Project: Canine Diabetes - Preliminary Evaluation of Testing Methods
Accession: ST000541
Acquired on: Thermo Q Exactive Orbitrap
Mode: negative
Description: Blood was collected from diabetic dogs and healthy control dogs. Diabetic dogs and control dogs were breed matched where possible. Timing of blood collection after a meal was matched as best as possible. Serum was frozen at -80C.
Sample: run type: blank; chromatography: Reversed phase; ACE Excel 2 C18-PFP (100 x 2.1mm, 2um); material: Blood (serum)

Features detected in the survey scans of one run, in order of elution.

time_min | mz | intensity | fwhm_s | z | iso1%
0.57 | 266.9446 | 3.7e4 | 5 | - | -
0.57 | 158.8466 | 3.3e4 | 4 | - | -
0.57 | 196.9434 | 4.3e4 | 5 | - | -
0.58 | 314.9190 | 1.1e5 | 5 | - | -
0.58 | 230.9365 | 1.0e5 | 4 | - | -
0.58 | 190.9411 | 4.4e4 | 4 | - | -
0.58 | 152.9584 | 3.8e4 | 12 | - | -
0.58 | 88.9005 | 3.5e4 | 3 | - | -
0.58 | 148.9671 | 1.4e5 | 5 | - | -
0.58 | 100.9878 | 8.2e4 | 4 | - | -
0.58 | 166.9330 | 6.6e4 | 4 | - | -
0.59 | 256.9550 | 2.5e5 | 4 | 1 | 9
0.59 | 230.9553 | 6.3e4 | 5 | - | -
0.59 | 92.0067 | 1.8e5 | 5 | - | -
0.59 | 252.9068 | 4.8e4 | 3 | - | -
0.59 | 203.9828 | 3.5e4 | 6 | - | -
0.59 | 194.9892 | 3.5e4 | 4 | - | -
0.59 | 376.8881 | 1.0e5 | 3 | - | -
0.59 | 130.9836 | 6.6e4 | 3 | - | -
0.59 | 252.9458 | 4.7e4 | 3 | - | -
0.59 | 148.9492 | 4.3e4 | 3 | - | -
0.59 | 252.9964 | 3.5e4 | 3 | - | -
0.59 | 180.9819 | 3.3e4 | 3 | - | -
0.60 | 290.9480 | 1.8e5 | 3 | 1 | 17
0.60 | 434.8690 | 8.3e4 | 2 | - | -
0.60 | 179.9808 | 8.1e4 | 5 | - | -
0.60 | 156.8951 | 3.1e4 | 2 | - | -
0.60 | 318.8704 | 3.1e4 | 4 | - | -
0.60 | 216.9298 | 2.3e5 | 3 | - | -
0.60 | 334.9199 | 1.4e5 | 2 | - | -
0.60 | 280.9405 | 1.4e5 | 3 | - | -
0.60 | 208.9169 | 1.2e5 | 3 | - | -
0.60 | 178.9490 | 1.2e5 | 3 | - | -
0.60 | 150.9627 | 9.8e4 | 12 | - | -
0.60 | 176.8255 | 9.4e4 | 2 | - | -
0.60 | 524.8632 | 8.8e4 | 2 | - | -
0.60 | 136.9323 | 8.0e4 | 3 | - | -
0.60 | 332.9002 | 6.9e4 | 3 | - | -
0.60 | 420.8786 | 6.7e4 | 3 | - | -
0.60 | 294.8850 | 5.7e4 | 2 | - | -
0.60 | 226.9273 | 5.4e4 | 3 | - | -
0.60 | 154.9331 | 5.3e4 | 2 | - | -
0.60 | 144.9446 | 5.1e4 | 3 | - | -
0.60 | 196.9070 | 4.7e4 | 2 | - | -
0.60 | 226.9444 | 3.7e4 | 5 | - | -
0.60 | 210.9138 | 3.5e4 | 3 | - | -
0.60 | 198.9040 | 3.5e4 | 2 | - | -
0.60 | 154.8984 | 3.2e4 | 3 | - | -
0.60 | 204.9458 | 3.1e4 | 4 | - | -
0.60 | 204.9568 | 2.0e5 | 5 | - | -
0.60 | 302.8983 | 1.9e5 | 2 | - | -
0.60 | 166.9242 | 1.4e5 | 3 | - | -
0.60 | 346.8879 | 1.0e5 | 2 | - | -
0.60 | 288.9363 | 8.8e4 | 2 | - | -
0.60 | 240.8968 | 7.9e4 | 2 | - | -
0.60 | 222.9470 | 7.3e4 | 32 | - | -
0.60 | 254.9396 | 5.8e4 | 4 | - | -
0.60 | 352.9306 | 5.2e4 | 3 | - | -
0.60 | 390.8782 | 5.0e4 | 2 | - | -
0.60 | 207.9758 | 4.0e4 | 4 | - | -
0.61 | 372.9009 | 1.2e5 | 1 | - | -
0.61 | 370.8855 | 7.2e4 | 1 | - | -
0.61 | 118.9658 | 3.7e4 | 3 | - | -
0.61 | 286.9199 | 3.7e4 | 2 | - | -
0.61 | 132.8679 | 2.3e5 | 3 | - | -
0.61 | 134.8654 | 2.1e5 | 3 | - | -
0.61 | 284.9176 | 1.8e5 | 2 | - | -
0.61 | 180.8619 | 1.2e5 | 1 | - | -
0.61 | 178.8650 | 1.2e5 | 1 | - | -
0.61 | 286.9336 | 1.2e5 | 2 | - | -
0.61 | 136.8721 | 1.1e5 | 1 | - | -
0.61 | 330.9240 | 9.8e4 | 2 | - | -
0.61 | 232.9147 | 9.8e4 | 2 | - | -
0.61 | 270.9287 | 9.7e4 | 4 | - | -
0.61 | 328.9078 | 8.6e4 | 2 | - | -
0.61 | 136.8630 | 6.6e4 | 3 | - | -
0.61 | 198.9226 | 4.1e4 | 2 | - | -
0.61 | 230.8986 | 3.8e4 | 1 | - | -
0.61 | 130.9657 | 3.5e4 | 1 | - | -
0.61 | 208.9467 | 3.3e4 | 1 | - | -
0.62 | 146.9466 | 2.4e5 | 1 | - | -
0.62 | 440.8861 | 1.5e5 | 1 | - | -
0.62 | 352.9051 | 1.3e5 | 1 | - | -
0.62 | 164.9568 | 1.2e5 | 1 | - | -
0.62 | 530.8806 | 1.1e5 | 1 | - | -
0.62 | 374.8863 | 8.7e4 | 1 | - | -
0.62 | 442.8707 | 8.0e4 | 1 | - | -
0.62 | 338.9160 | 7.9e4 | 1 | - | -
0.62 | 172.9702 | 7.8e4 | 1 | - | -
0.62 | 300.9022 | 7.4e4 | 1 | - | -
0.62 | 508.8756 | 7.2e4 | 1 | - | -
0.62 | 148.9436 | 6.9e4 | 1 | - | -
0.62 | 396.8949 | 6.9e4 | 1 | - | -
0.62 | 180.9235 | 6.6e4 | 1 | - | -
0.62 | 574.8461 | 6.3e4 | 1 | - | -
0.62 | 138.9649 | 5.4e4 | 1 | - | -
0.62 | 642.8591 | 4.8e4 | 1 | - | -
0.62 | 232.9439 | 4.1e4 | 1 | - | -
0.62 | 280.9058 | 4.0e4 | 1 | - | -
0.62 | 238.9124 | 3.9e4 | 1 | - | -
0.62 | 406.9043 | 3.8e4 | 1 | - | -
0.62 | 436.8800 | 3.5e4 | 2 | - | -
0.62 | 122.9880 | 3.4e4 | 1 | - | -
0.62 | 186.0020 | 3.2e4 | 1 | - | -
0.62 | 376.9031 | 2.7e5 | 1 | - | -
0.62 | 128.9804 | 2.3e5 | 2 | - | -
0.62 | 178.9573 | 2.0e5 | 3 | - | -
0.62 | 444.8911 | 2.0e5 | 1 | - | -
0.62 | 340.9363 | 1.3e5 | 1 | - | -
0.62 | 123.9020 | 1.3e5 | 1 | - | -
0.62 | 294.9533 | 1.1e5 | 2 | - | -
0.62 | 236.9161 | 1.1e5 | 1 | - | -
0.62 | 184.9702 | 8.3e4 | 2 | - | -
0.62 | 125.8999 | 7.9e4 | 1 | - | -
0.62 | 211.9811 | 6.1e4 | 2 | - | -
0.62 | 356.9053 | 4.8e4 | 2 | - | -
0.62 | 254.9266 | 4.7e4 | 1 | - | -
0.62 | 408.9196 | 4.3e4 | 1 | - | -
0.62 | 470.9258 | 4.1e4 | 1 | - | -
0.62 | 362.9199 | 3.9e4 | 1 | - | -
0.62 | 230.9751 | 3.6e4 | 1 | - | -
0.62 | 286.9580 | 3.1e4 | 1 | - | -
0.62 | 582.8850 | 2.8e5 | 2 | - | -
0.62 | 402.9114 | 2.4e5 | 2 | - | -
0.62 | 468.8831 | 1.2e5 | 2 | - | -
0.62 | 362.9404 | 1.2e5 | 2 | 1 | 25
0.62 | 304.9026 | 1.1e5 | 1 | - | -
0.62 | 336.9411 | 1.0e5 | 2 | - | -
0.62 | 714.8302 | 9.9e4 | 1 | - | -
0.62 | 394.8906 | 8.0e4 | 2 | - | -
0.62 | 199.9812 | 6.5e4 | 2 | - | -
0.62 | 244.9286 | 6.2e4 | 2 | - | -
0.62 | 785.8279 | 5.6e4 | 1 | - | -
0.62 | 206.9524 | 5.5e4 | 1 | - | -
0.62 | 402.8856 | 4.6e4 | 2 | - | -
0.62 | 326.9033 | 4.5e4 | 1 | - | -
0.62 | 250.9424 | 4.2e4 | 1 | - | -
0.62 | 422.9335 | 3.9e4 | 2 | - | -
0.62 | 322.9141 | 3.8e4 | 1 | - | -
0.62 | 644.8417 | 3.8e4 | 2 | - | -
0.62 | 581.8663 | 3.7e4 | 2 | - | -
0.62 | 167.9913 | 3.4e4 | 2 | - | -
0.63 | 516.8780 | 3.1e5 | 2 | 1 | 29
0.63 | 718.8550 | 2.0e5 | 2 | - | -
0.63 | 446.8753 | 1.8e5 | 2 | 1 | 16
0.63 | 116.9344 | 1.7e5 | 1 | - | -
0.63 | 292.9508 | 1.6e5 | 2 | - | -
0.63 | 424.8936 | 1.2e5 | 2 | - | -
0.63 | 550.8732 | 9.1e4 | 2 | - | -
0.63 | 155.9915 | 9.0e4 | 3 | - | -
0.63 | 558.8829 | 8.9e4 | 2 | - | -
0.63 | 378.8884 | 8.8e4 | 2 | - | -
0.63 | 852.8129 | 8.1e4 | 1 | - | -
0.63 | 692.8411 | 7.9e4 | 2 | - | -
0.63 | 920.7958 | 5.8e4 | 2 | - | -
0.63 | 820.8248 | 5.7e4 | 1 | - | -
0.63 | 354.9448 | 5.7e4 | 1 | - | -
0.63 | 717.8328 | 4.7e4 | 1 | - | -
0.63 | 990.7917 | 4.7e4 | 1 | - | -
0.63 | 430.9285 | 4.6e4 | 1 | - | -
0.63 | 129.9757 | 4.3e4 | 3 | - | -
0.63 | 566.9028 | 4.2e4 | 1 | - | -
0.63 | 584.8652 | 3.1e5 | 2 | 1 | 40
0.63 | 652.8543 | 3.1e5 | 2 | 1 | 61
0.63 | 720.8430 | 2.7e5 | 2 | - | -
0.63 | 857.8340 | 1.9e5 | 2 | - | -
0.63 | 786.8370 | 1.7e5 | 2 | - | -
0.63 | 620.8749 | 1.7e5 | 2 | - | -
0.63 | 514.8616 | 1.6e5 | 2 | 1 | 50
0.63 | 925.8220 | 1.2e5 | 2 | - | -
0.63 | 490.8657 | 1.1e5 | 2 | - | -
0.63 | 380.9286 | 1.0e5 | 2 | - | -
0.63 | 760.8534 | 1.0e5 | 2 | - | -
0.63 | 922.8131 | 9.6e4 | 1 | - | -
0.63 | 752.8341 | 7.9e4 | 2 | - | -
0.63 | 992.7974 | 7.7e4 | 2 | - | -
0.63 | 602.8409 | 7.6e4 | 2 | - | -
0.63 | 617.8528 | 7.3e4 | 1 | - | -
0.63 | 618.8624 | 7.2e4 | 2 | - | -
0.63 | 723.3599 | 6.2e4 | 1 | - | -
0.63 | 670.8549 | 5.9e4 | 2 | - | -
0.63 | 756.3544 | 5.8e4 | 1 | - | -
0.63 | 205.8671 | 5.7e4 | 1 | - | -
0.63 | 694.8780 | 5.0e4 | 1 | - | -
0.63 | 956.8021 | 4.7e4 | 1 | - | -
0.63 | 620.3695 | 4.1e4 | 1 | - | -
0.63 | 481.8767 | 3.7e4 | 2 | - | -
0.63 | 195.9862 | 3.4e4 | 1 | - | -
0.63 | 151.9966 | 3.3e4 | 2 | - | -
0.63 | 654.3669 | 3.3e4 | 1 | - | -
0.63 | 587.3840 | 3.1e4 | 1 | - | -
0.63 | 621.8833 | 2.2e5 | 2 | - | -
0.63 | 755.8537 | 2.0e5 | 2 | - | -
0.63 | 687.8636 | 2.0e5 | 2 | - | -
0.63 | 721.8569 | 2.0e5 | 2 | - | -
0.63 | 688.8629 | 2.0e5 | 2 | - | -
0.63 | 823.8428 | 1.8e5 | 2 | - | -
0.63 | 994.8092 | 1.3e5 | 2 | - | -
0.63 | 583.8560 | 7.7e4 | 1 | - | -
0.63 | 553.8954 | 6.8e4 | 2 | - | -
0.63 | 203.8689 | 5.1e4 | 1 | - | -
0.63 | 483.8928 | 5.0e4 | 1 | - | -
0.63 | 480.8689 | 3.5e4 | 1 | - | -
0.63 | 813.8523 | 3.1e4 | 1 | - | -
0.64 | 825.8464 | 3.0e5 | 2 | - | -
0.64 | 756.8514 | 1.6e5 | 2 | - | -
0.64 | 551.8803 | 9.7e4 | 2 | - | -
0.64 | 552.8886 | 8.8e4 | 2 | - | -
0.64 | 140.9806 | 8.7e4 | 3 | - | -
0.64 | 790.3493 | 7.7e4 | 1 | - | -
0.64 | 582.8445 | 7.3e4 | 2 | - | -
0.64 | 892.3298 | 6.0e4 | 2 | 2 | 160
0.64 | 784.8120 | 5.4e4 | 1 | - | -
0.64 | 688.3659 | 5.3e4 | 1 | - | -
0.64 | 716.8143 | 4.9e4 | 1 | - | -
0.64 | 824.3428 | 4.7e4 | 2 | - | -
0.64 | 757.3561 | 4.6e4 | 1 | - | -
0.64 | 703.8318 | 4.4e4 | 2 | - | -
0.64 | 604.8847 | 4.0e4 | 2 | - | -
0.64 | 357.9383 | 3.5e4 | 1 | - | -
0.64 | 926.8204 | 3.0e5 | 2 | 1 | 84
0.64 | 690.3727 | 1.2e5 | 2 | - | -
0.64 | 962.3221 | 6.4e4 | 1 | - | -
0.64 | 655.3721 | 5.9e4 | 1 | - | -
0.64 | 624.8235 | 4.9e4 | 2 | - | -
0.64 | 779.8628 | 3.9e4 | 1 | - | -
0.64 | 711.8710 | 3.5e4 | 2 | - | -
0.64 | 926.3256 | 3.5e4 | 1 | - | -
0.64 | 789.8465 | 1.9e5 | 2 | - | -
0.64 | 961.8221 | 1.5e5 | 2 | - | -
0.64 | 891.8282 | 1.4e5 | 2 | - | -
0.64 | 758.3601 | 1.3e5 | 2 | - | -
0.64 | 724.3672 | 1.1e5 | 2 | - | -
0.64 | 860.3418 | 1.1e5 | 2 | - | -
0.64 | 995.8152 | 9.8e4 | 2 | - | -
0.64 | 656.3797 | 8.8e4 | 2 | - | -
0.64 | 959.8160 | 8.3e4 | 2 | 1 | 66
0.64 | 825.3437 | 6.0e4 | 1 | - | -
0.64 | 993.8063 | 5.7e4 | 2 | - | -
0.64 | 960.3181 | 4.5e4 | 2 | 2 | 122
0.65 | 893.8345 | 2.2e5 | 2 | - | -
0.65 | 951.4971 | 1.8e5 | 1 | - | -
0.65 | 792.3553 | 1.4e5 | 2 | - | -
0.65 | 519.8995 | 1.2e5 | 2 | - | -
0.65 | 894.3352 | 1.2e5 | 1 | - | -
0.65 | 622.3861 | 6.3e4 | 1 | - | -
0.65 | 858.3354 | 5.7e4 | 2 | - | -
0.65 | 621.3774 | 5.0e4 | 2 | - | -
0.65 | 152.9916 | 4.5e4 | 1 | - | -
0.65 | 142.9962 | 4.2e4 | 1 | - | -
0.65 | 657.3869 | 2.5e5 | 2 | - | -
0.65 | 963.3297 | 2.0e5 | 2 | 2 | 77
0.65 | 254.9165 | 1.2e5 | 1 | - | -
0.65 | 974.1599 | 1.2e5 | 1 | - | -
0.65 | 619.8687 | 1.2e5 | 2 | - | -
0.65 | 997.3232 | 1.2e5 | 1 | 2 | 82
0.65 | 623.3933 | 1.0e5 | 1 | 2 | 42
0.65 | 458.8810 | 9.6e4 | 1 | - | -
0.65 | 791.3483 | 5.2e4 | 1 | - | -
0.65 | 630.8855 | 4.6e4 | 1 | - | -
0.65 | 662.8425 | 4.5e4 | 1 | - | -
0.65 | 96.9599 | 1.4e5 | 1 | - | -
0.65 | 113.9808 | 1.4e5 | 2 | - | -
0.65 | 322.9039 | 9.9e4 | 1 | - | -
0.65 | 186.9294 | 9.5e4 | 1 | - | -
0.65 | 991.8042 | 9.0e4 | 1 | - | -
0.65 | 922.8056 | 7.7e4 | 1 | - | -
0.65 | 594.8544 | 7.5e4 | 1 | - | -
0.65 | 891.3260 | 5.5e4 | 2 | - | -
0.66 | 164.9474 | 9.8e4 | 1 | - | -
0.66 | 236.9159 | 2.3e5 | 1 | - | -
0.66 | 148.9437 | 1.5e5 | 1 | - | -
0.67 | 418.7991 | 1.9e5 | 1 | - | -
0.67 | 660.6617 | 2.9e5 | 1 | - | -
0.67 | 704.5974 | 2.7e5 | 2 | 1 | 54
0.67 | 292.8525 | 2.7e5 | 2 | - | -
0.67 | 671.6018 | 2.4e5 | 1 | - | -
0.67 | 618.6584 | 2.4e5 | 1 | - | -
0.67 | 714.6281 | 2.4e5 | 1 | - | -
0.67 | 132.8678 | 2.4e5 | 1 | - | -
0.67 | 619.6573 | 2.3e5 | 1 | - | -
0.67 | 134.8654 | 2.2e5 | 1 | - | -
0.67 | 677.6152 | 2.2e5 | 1 | - | -
0.67 | 832.5407 | 2.1e5 | 1 | - | -
0.67 | 774.5827 | 2.0e5 | 1 | - | -
0.67 | 718.6201 | 2.0e5 | 1 | - | -
0.67 | 617.6604 | 1.8e5 | 1 | - | -
0.67 | 672.6017 | 3.0e5 | 1 | - | -
0.67 | 613.6441 | 2.7e5 | 2 | - | -
0.67 | 585.6628 | 2.6e5 | 1 | - | -
0.67 | 673.6006 | 2.5e5 | 1 | 1 | 64
0.67 | 643.6217 | 2.5e5 | 2 | - | -
0.67 | 555.6852 | 2.3e5 | 1 | - | -
0.67 | 820.5139 | 2.3e5 | 2 | - | -
0.67 | 826.5079 | 2.3e5 | 1 | - | -
0.67 | 615.6404 | 2.1e5 | 1 | - | -
0.67 | 764.5533 | 2.1e5 | 1 | - | -
0.67 | 158.9784 | 1.9e5 | 1 | - | -
0.67 | 551.6692 | 1.8e5 | 2 | - | -
0.67 | 583.6659 | 1.7e5 | 1 | - | -
0.67 | 766.5506 | 1.7e5 | 2 | - | -
0.67 | 702.5805 | 1.6e5 | 1 | - | -
0.67 | 676.6150 | 1.6e5 | 1 | - | -
0.67 | 730.5583 | 1.6e5 | 1 | - | -
0.67 | 731.5584 | 1.5e5 | 1 | - | -
0.68 | 708.5910 | 2.6e5 | 2 | - | -
0.68 | 614.6425 | 2.6e5 | 1 | - | -
0.68 | 697.5651 | 2.5e5 | 2 | - | -
0.68 | 930.3953 | 2.0e5 | 2 | - | -
0.68 | 789.5146 | 1.9e5 | 1 | - | -
0.68 | 468.7258 | 1.9e5 | 2 | - | -
0.68 | 164.9270 | 1.7e5 | 2 | - | -
0.68 | 552.6683 | 1.7e5 | 2 | - | -
0.68 | 554.6882 | 1.7e5 | 1 | - | -
0.68 | 783.4979 | 1.6e5 | 2 | - | -
0.68 | 550.6709 | 1.6e5 | 2 | - | -
0.68 | 778.4828 | 1.6e5 | 2 | - | -
0.68 | 811.4695 | 1.5e5 | 2 | - | -
0.68 | 882.4676 | 1.4e5 | 2 | - | -
0.68 | 784.5009 | 1.4e5 | 2 | - | -
0.68 | 869.4268 | 1.3e5 | 2 | - | -
0.68 | 667.5869 | 3.1e5 | 2 | - | -
0.68 | 666.5877 | 2.7e5 | 2 | - | -
0.68 | 719.5256 | 2.5e5 | 2 | - | -
0.68 | 488.6963 | 1.9e5 | 1 | - | -
0.68 | 487.6987 | 1.9e5 | 2 | - | -
0.68 | 482.6840 | 1.9e5 | 2 | - | -
0.68 | 760.5365 | 1.8e5 | 2 | - | -
0.68 | 846.4721 | 1.4e5 | 1 | - | -
0.68 | 845.4595 | 1.3e5 | 1 | - | -
0.68 | 549.6718 | 1.3e5 | 1 | - | -
0.68 | 762.5491 | 1.3e5 | 1 | - | -
0.68 | 940.4250 | 1.2e5 | 1 | - | -
0.68 | 542.6386 | 3.1e5 | 2 | - | -
0.68 | 835.4319 | 3.0e5 | 2 | 1 | 67
0.68 | 668.5855 | 3.0e5 | 2 | - | -
0.68 | 669.5827 | 2.8e5 | 2 | 1 | 58
0.68 | 807.4581 | 2.7e5 | 2 | - | -
0.68 | 483.6827 | 2.7e5 | 2 | - | -
0.68 | 818.4754 | 2.7e5 | 2 | - | -
0.68 | 722.5281 | 2.5e5 | 2 | - | -
0.68 | 726.5437 | 2.4e5 | 2 | - | -
0.68 | 515.6806 | 2.2e5 | 2 | - | -
0.68 | 544.6595 | 2.2e5 | 2 | - | -
0.68 | 838.4450 | 2.0e5 | 2 | - | -
0.68 | 714.5096 | 1.9e5 | 1 | - | -
0.68 | 573.6347 | 1.8e5 | 2 | - | -
0.68 | 928.3899 | 1.7e5 | 2 | - | -
0.68 | 932.3938 | 1.6e5 | 2 | 1 | 56
0.68 | 843.4597 | 1.6e5 | 2 | - | -
0.68 | 878.4574 | 1.5e5 | 1 | - | -
0.68 | 484.6806 | 1.5e5 | 2 | - | -
0.68 | 481.6859 | 1.5e5 | 1 | - | -
0.68 | 847.4717 | 1.5e5 | 2 | - | -
0.68 | 782.4958 | 1.4e5 | 1 | - | -
0.68 | 844.4588 | 1.4e5 | 1 | - | -
0.68 | 873.4382 | 1.2e5 | 1 | - | -
0.68 | 841.4447 | 1.0e5 | 2 | - | -
0.68 | 805.4500 | 3.1e5 | 2 | - | -
0.68 | 922.3676 | 2.8e5 | 2 | - | -
0.68 | 751.5077 | 2.7e5 | 2 | - | -
0.68 | 860.4109 | 2.7e5 | 2 | 1 | 79
0.68 | 809.4650 | 2.7e5 | 2 | - | -
0.68 | 720.5299 | 2.5e5 | 2 | - | -
0.68 | 837.4415 | 2.2e5 | 2 | - | -
0.68 | 876.4462 | 1.7e5 | 2 | - | -
0.68 | 526.6833 | 1.7e5 | 2 | - | -
0.68 | 777.4766 | 1.6e5 | 2 | - | -
0.68 | 892.3866 | 1.5e5 | 1 | - | -
0.68 | 516.6824 | 1.4e5 | 1 | - | -
0.68 | 880.4676 | 1.3e5 | 2 | - | -
0.68 | 895.3991 | 1.3e5 | 1 | - | -
0.68 | 728.5444 | 1.2e5 | 2 | - | -
0.68 | 981.3289 | 1.0e5 | 1 | - | -
0.69 | 721.5293 | 3.1e5 | 2 | - | -
0.69 | 631.5759 | 3.0e5 | 2 | - | -
0.69 | 839.4436 | 2.6e5 | 2 | - | -
0.69 | 832.4307 | 2.6e5 | 2 | - | -
0.69 | 545.6578 | 2.5e5 | 2 | - | -
0.69 | 866.4143 | 2.4e5 | 2 | 1 | 74
0.69 | 924.3687 | 2.4e5 | 2 | 1 | 72
0.69 | 725.5428 | 2.3e5 | 1 | - | -
0.69 | 535.6281 | 2.3e5 | 2 | - | -
0.69 | 577.6313 | 2.2e5 | 2 | - | -
0.69 | 929.3915 | 1.6e5 | 1 | - | -
0.69 | 842.4506 | 1.6e5 | 1 | - | -
0.69 | 284.8208 | 1.5e5 | 2 | - | -
0.69 | 221.8743 | 1.2e5 | 2 | - | -
0.69 | 897.4015 | 1.2e5 | 1 | - | -
0.69 | 785.4993 | 1.2e5 | 2 | - | -
0.69 | 990.3515 | 1.1e5 | 2 | - | -
0.69 | 872.4389 | 2.9e5 | 2 | - | -
0.69 | 540.6433 | 2.9e5 | 2 | - | -
0.69 | 917.3519 | 2.2e5 | 2 | - | -
0.69 | 547.6533 | 2.0e5 | 2 | - | -
0.69 | 592.5874 | 2.0e5 | 2 | - | -
0.69 | 982.3265 | 1.9e5 | 2 | 1 | 53
0.69 | 874.4382 | 1.6e5 | 2 | - | -
0.69 | 781.4866 | 1.5e5 | 2 | - | -
0.69 | 988.3525 | 1.5e5 | 2 | - | -
